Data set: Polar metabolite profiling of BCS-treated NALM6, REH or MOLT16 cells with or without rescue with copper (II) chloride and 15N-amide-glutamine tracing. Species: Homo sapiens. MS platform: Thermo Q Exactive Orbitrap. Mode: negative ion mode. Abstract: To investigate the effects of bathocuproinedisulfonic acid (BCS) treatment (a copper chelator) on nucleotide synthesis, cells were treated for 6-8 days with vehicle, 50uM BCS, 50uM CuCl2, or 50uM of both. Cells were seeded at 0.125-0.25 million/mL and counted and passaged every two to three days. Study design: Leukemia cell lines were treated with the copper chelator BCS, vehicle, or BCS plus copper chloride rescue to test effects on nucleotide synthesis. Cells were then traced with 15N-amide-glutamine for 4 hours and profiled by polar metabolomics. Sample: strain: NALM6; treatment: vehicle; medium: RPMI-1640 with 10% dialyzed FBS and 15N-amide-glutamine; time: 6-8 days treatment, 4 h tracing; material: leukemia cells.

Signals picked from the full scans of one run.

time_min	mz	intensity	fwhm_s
12.77	390.068	1.6e5	12
12.77	639.940	1.5e5	11
12.77	109.009	1.3e5	11
12.77	96.004	1.3e5	20
12.79	306.986	6.3e5	3
12.79	257.982	4.9e5	3
12.80	136.996	9.8e5	17
12.80	169.993	8.1e5	39
12.80	154.049	3.3e5	15
12.80	156.002	3.1e5	18
12.80	125.008	2.8e5	15
12.80	226.019	2.7e5	20
12.80	154.995	2.3e5	18
12.80	155.978	1.8e5	18
12.80	422.088	1.7e5	9
12.80	129.032	1.3e5	378
12.82	461.058	9.1e5	16
12.82	198.062	1.1e6	17
12.82	138.021	9.3e5	29
12.82	80.965	8.6e5	240
12.82	153.992	4.5e5	9
12.82	75.009	3.8e5	171
12.82	105.021	3.6e5	174
12.82	115.042	2.4e5	382
12.82	233.156	1.6e5	278
12.82	287.041	1.4e5	15
12.82	98.991	1.3e5	6
12.85	197.913	7.1e5	6
12.85	349.042	3.1e5	12
12.85	98.025	2.0e5	337
12.85	131.000	1.4e5	23
12.85	233.031	1.4e5	11
12.85	111.996	1.4e5	20
12.87	259.962	2.6e5	18
12.87	125.026	2.6e5	45
12.87	462.062	2.4e5	14
12.87	96.978	2.4e5	393
12.87	251.042	2.4e5	15
12.87	259.046	2.0e5	12
12.87	87.045	1.5e5	56
12.89	337.960	2.8e5	11
12.90	96.970	6.1e5	12
12.92	197.916	3.4e5	5
12.92	109.042	1.3e5	320
12.95	197.998	6.6e5	9
12.95	129.094	1.9e5	377
12.95	236.998	1.6e5	26
12.95	238.968	1.6e5	20
12.95	304.032	1.3e5	15
12.97	509.079	1.3e5	22
13.00	426.058	2.3e5	27
13.00	278.938	1.5e5	23
13.03	172.027	4.5e5	42
13.03	134.995	2.9e5	21
13.05	216.016	1.4e6	42
13.05	427.054	8.6e5	23
13.05	138.966	5.6e5	24
13.05	116.989	2.0e5	23
13.05	116.981	1.7e5	11
13.05	276.984	1.3e5	9
13.07	364.992	1.2e6	3
13.07	512.956	4.8e5	3
13.07	426.938	1.7e5	6
13.07	274.001	1.6e5	5
13.07	350.976	1.4e5	5
13.07	391.034	1.3e5	3
13.08	87.009	6.3e5	193
13.08	178.959	1.9e5	30
13.08	116.001	1.8e5	44
13.10	256.956	1.3e6	20
13.10	115.005	5.4e5	23
13.10	116.980	2.0e5	12
13.10	116.988	1.6e5	26
13.10	116.951	1.3e5	11
13.13	337.042	8.3e5	17
13.13	96.970	5.5e5	184
13.15	129.021	1.0e6	6
13.18	547.946	2.1e5	17
13.18	78.959	1.5e5	8
13.20	521.985	1.0e6	17
13.20	272.969	3.7e5	16
13.20	271.473	1.8e5	19
13.22	548.944	1.3e5	18
13.23	524.976	2.1e6	17
13.23	546.944	7.0e5	20
13.23	543.953	4.0e5	18
13.23	141.021	4.0e5	21
13.23	580.026	1.8e5	13
13.25	445.009	1.8e5	20
13.30	219.016	5.5e5	14
13.33	345.058	3.2e5	15
13.40	349.042	4.3e5	18
13.41	231.016	2.4e5	15
13.41	315.995	1.3e5	20
13.43	159.031	2.1e5	17
13.43	289.021	1.7e5	18
13.46	245.031	2.4e5	14
13.51	143.000	1.5e5	35
13.56	161.011	2.4e5	223
13.56	259.010	2.2e5	16
